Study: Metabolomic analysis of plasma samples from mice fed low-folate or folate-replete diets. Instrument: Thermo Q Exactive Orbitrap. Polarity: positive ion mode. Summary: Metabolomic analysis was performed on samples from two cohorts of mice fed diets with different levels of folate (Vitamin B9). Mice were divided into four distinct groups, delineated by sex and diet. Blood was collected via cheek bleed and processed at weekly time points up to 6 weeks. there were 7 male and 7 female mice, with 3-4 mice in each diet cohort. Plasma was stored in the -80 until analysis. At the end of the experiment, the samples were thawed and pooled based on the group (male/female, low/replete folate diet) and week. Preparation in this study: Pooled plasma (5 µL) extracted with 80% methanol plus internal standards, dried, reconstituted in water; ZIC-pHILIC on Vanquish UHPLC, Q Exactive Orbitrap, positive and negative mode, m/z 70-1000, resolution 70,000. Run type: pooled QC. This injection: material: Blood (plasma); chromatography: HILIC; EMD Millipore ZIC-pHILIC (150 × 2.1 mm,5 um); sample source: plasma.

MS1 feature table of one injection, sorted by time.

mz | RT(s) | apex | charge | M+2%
160.133 | 356 | 1.5e5 | - | -
828.750 | 356 | 1.2e5 | - | -
115.087 | 356 | 6.9e4 | - | -
209.069 | 356 | 6.9e4 | - | -
111.117 | 356 | 6.3e4 | - | -
244.191 | 356 | 6.3e4 | - | -
147.081 | 356 | 6.0e4 | - | -
112.051 | 358 | 4.7e5 | - | -
172.170 | 358 | 3.9e5 | - | -
205.121 | 358 | 2.9e5 | - | -
102.091 | 358 | 1.4e5 | - | -
833.758 | 358 | 1.1e5 | - | -
152.082 | 358 | 5.9e4 | - | -
97.101 | 358 | 5.5e4 | - | -
168.090 | 359 | 5.5e5 | - | -
252.049 | 359 | 1.0e5 | - | -
515.987 | 359 | 8.1e4 | - | -
319.054 | 359 | 6.4e4 | - | -
204.133 | 360 | 6.1e5 | - | -
271.140 | 360 | 5.6e5 | 1 | -
204.131 | 360 | 5.2e5 | - | -
84.044 | 360 | 3.4e5 | - | -
204.110 | 360 | 2.6e5 | - | -
827.748 | 360 | 2.1e5 | - | -
100.112 | 360 | 1.4e5 | - | -
366.210 | 360 | 1.2e5 | - | -
391.960 | 360 | 9.1e4 | - | -
187.108 | 360 | 7.5e4 | - | -
452.322 | 360 | 7.4e4 | - | -
112.076 | 360 | 7.0e4 | - | -
125.083 | 360 | 6.1e4 | - | -
137.071 | 360 | 6.0e4 | - | -
243.134 | 360 | 5.5e4 | - | -
213.094 | 361 | 4.0e5 | - | -
400.244 | 361 | 3.3e5 | - | -
106.086 | 361 | 2.2e5 | - | -
204.139 | 361 | 1.4e5 | - | -
184.108 | 361 | 1.3e5 | - | -
98.071 | 361 | 1.0e5 | - | -
207.131 | 361 | 1.0e5 | - | -
145.061 | 361 | 1.0e5 | - | -
101.071 | 361 | 9.7e4 | - | -
829.086 | 361 | 9.6e4 | - | -
97.076 | 361 | 9.3e4 | - | -
331.002 | 361 | 9.1e4 | - | -
762.590 | 361 | 8.7e4 | - | -
169.086 | 361 | 7.5e4 | - | -
189.123 | 361 | 6.6e4 | - | -
269.124 | 361 | 5.9e4 | - | -
211.108 | 361 | 5.8e4 | - | -
814.687 | 362 | 1.2e5 | - | -
168.077 | 362 | 1.2e5 | - | -
229.199 | 362 | 1.1e5 | - | -
137.027 | 362 | 1.1e5 | - | -
136.064 | 362 | 1.0e5 | - | -
127.073 | 362 | 9.0e4 | - | -
243.149 | 362 | 7.8e4 | - | -
100.039 | 362 | 7.8e4 | - | -
186.149 | 362 | 6.2e4 | - | -
747.270 | 364 | 1.6e5 | 1 | -
167.101 | 364 | 9.1e4 | - | -
834.091 | 364 | 7.4e4 | - | -
186.124 | 365 | 3.3e5 | - | -
828.083 | 365 | 3.0e5 | - | -
193.155 | 365 | 1.9e5 | - | -
132.098 | 365 | 1.5e5 | - | -
184.058 | 365 | 9.7e4 | - | -
138.116 | 366 | 3.3e5 | - | -
132.097 | 366 | 2.0e5 | - | -
158.081 | 366 | 1.7e5 | - | -
384.221 | 366 | 1.7e5 | - | -
521.330 | 366 | 1.4e5 | - | -
204.199 | 366 | 1.2e5 | - | -
124.039 | 366 | 8.3e4 | - | -
181.122 | 366 | 5.9e4 | - | -
118.120 | 367 | 5.7e5 | - | -
828.417 | 367 | 2.1e5 | - | -
184.064 | 367 | 1.8e5 | - | -
428.204 | 367 | 1.5e5 | - | -
118.099 | 367 | 1.2e5 | - | -
132.142 | 367 | 1.2e5 | - | -
387.153 | 367 | 8.7e4 | - | -
74.087 | 367 | 7.5e4 | - | -
246.133 | 367 | 7.4e4 | - | -
87.103 | 367 | 5.8e4 | - | -
118.093 | 368 | 2.6e5 | - | -
118.072 | 368 | 1.6e5 | - | -
212.112 | 368 | 1.5e5 | - | -
210.079 | 368 | 1.5e5 | - | -
226.107 | 368 | 1.4e5 | - | -
91.107 | 368 | 1.4e5 | - | -
277.199 | 368 | 1.2e5 | - | -
280.121 | 368 | 9.9e4 | - | -
250.988 | 368 | 9.8e4 | - | -
439.210 | 368 | 8.9e4 | - | -
438.179 | 368 | 8.1e4 | - | -
155.082 | 368 | 8.0e4 | - | -
336.147 | 368 | 7.5e4 | - | -
156.077 | 369 | 2.5e5 | - | -
126.066 | 369 | 2.4e5 | - | -
502.157 | 369 | 1.8e5 | - | -
134.106 | 369 | 1.7e5 | - | -
313.052 | 369 | 1.2e5 | - | -
400.887 | 369 | 1.1e5 | - | -
152.082 | 369 | 1.1e5 | - | -
813.615 | 369 | 1.0e5 | - | -
96.064 | 369 | 9.5e4 | - | -
127.112 | 369 | 7.8e4 | - | -
159.028 | 371 | 2.7e5 | - | -
133.099 | 371 | 1.5e5 | - | -
128.082 | 371 | 1.4e5 | - | -
400.182 | 371 | 1.3e5 | - | -
126.091 | 371 | 1.0e5 | - | -
420.332 | 371 | 9.9e4 | - | -
87.093 | 371 | 8.4e4 | - | -
124.112 | 371 | 7.1e4 | - | -
71.085 | 371 | 6.2e4 | - | -
138.043 | 372 | 5.5e5 | - | -
559.150 | 372 | 4.5e5 | 1 | -
332.096 | 372 | 3.7e5 | - | -
137.040 | 372 | 2.4e5 | - | -
235.165 | 372 | 2.3e5 | - | -
134.081 | 372 | 2.2e5 | - | -
380.173 | 372 | 1.4e5 | - | -
434.334 | 372 | 1.3e5 | - | -
178.107 | 372 | 1.3e5 | - | -
98.060 | 372 | 7.1e4 | - | -
537.168 | 372 | 6.7e4 | - | -
123.117 | 372 | 6.7e4 | - | -
118.053 | 373 | 6.0e5 | - | -
118.121 | 373 | 6.0e5 | - | -
128.071 | 373 | 3.2e5 | - | -
290.269 | 373 | 2.6e5 | - | -
139.050 | 373 | 2.6e5 | - | -
148.060 | 373 | 1.5e5 | - | -
115.123 | 373 | 1.2e5 | - | -
396.168 | 373 | 1.2e5 | - | -
228.123 | 373 | 1.1e5 | - | -
132.143 | 373 | 8.2e4 | - | -
199.181 | 374 | 3.7e5 | - | -
206.140 | 374 | 1.4e5 | - | -
232.129 | 374 | 1.3e5 | - | -
140.082 | 374 | 1.2e5 | - | -
186.087 | 374 | 8.7e4 | - | -
142.098 | 374 | 8.1e4 | - | -
186.149 | 374 | 6.4e4 | - | -
212.175 | 375 | 3.1e5 | - | -
136.097 | 375 | 1.6e5 | - | -
154.086 | 375 | 1.4e5 | - | -
237.196 | 375 | 1.3e5 | - | -
137.096 | 375 | 1.2e5 | - | -
119.086 | 375 | 9.8e4 | - | -
180.077 | 375 | 9.4e4 | - | -
157.097 | 375 | 7.5e4 | - | -
199.108 | 375 | 5.6e4 | - | -
185.165 | 377 | 2.1e5 | - | -
199.169 | 377 | 1.7e5 | - | -
215.103 | 377 | 1.4e5 | - | -
111.044 | 377 | 1.2e5 | - | -
369.351 | 377 | 7.6e4 | - | -
193.134 | 378 | 3.1e5 | - | -
212.112 | 378 | 2.5e5 | - | -
150.064 | 378 | 1.8e5 | - | -
110.071 | 378 | 1.5e5 | - | -
150.121 | 378 | 1.2e5 | - | -
135.060 | 378 | 1.0e5 | - | -
137.004 | 378 | 1.0e5 | - | -
253.007 | 379 | 2.0e5 | - | -
381.196 | 379 | 1.4e5 | - | -
111.117 | 379 | 9.5e4 | - | -
410.184 | 379 | 8.2e4 | - | -
139.087 | 379 | 7.9e4 | - | -
212.013 | 380 | 4.1e5 | - | -
765.225 | 380 | 2.1e5 | - | -
106.049 | 380 | 2.1e5 | - | -
188.138 | 380 | 2.0e5 | - | -
785.586 | 380 | 1.4e5 | - | -
171.109 | 380 | 1.3e5 | - | -
74.023 | 380 | 9.8e4 | - | -
213.094 | 381 | 5.9e5 | - | -
188.078 | 381 | 5.3e5 | - | -
188.063 | 381 | 5.2e5 | - | -
117.057 | 381 | 2.7e5 | - | -
205.106 | 381 | 2.5e5 | - | -
182.085 | 381 | 1.7e5 | - | -
291.155 | 381 | 1.6e5 | - | -
703.573 | 381 | 1.4e5 | - | -
151.065 | 381 | 1.3e5 | - | -
166.053 | 381 | 1.2e5 | - | -
762.589 | 381 | 1.1e5 | - | -
211.170 | 381 | 1.0e5 | - | -
255.005 | 381 | 8.8e4 | - | -
115.123 | 381 | 8.3e4 | - | -
229.155 | 381 | 7.6e4 | - | -
91.054 | 381 | 6.8e4 | - | -
155.069 | 383 | 5.9e5 | - | -
168.069 | 383 | 5.5e5 | - | -
206.095 | 383 | 2.3e5 | - | -
812.612 | 383 | 1.9e5 | - | -
157.072 | 383 | 1.5e5 | - | -
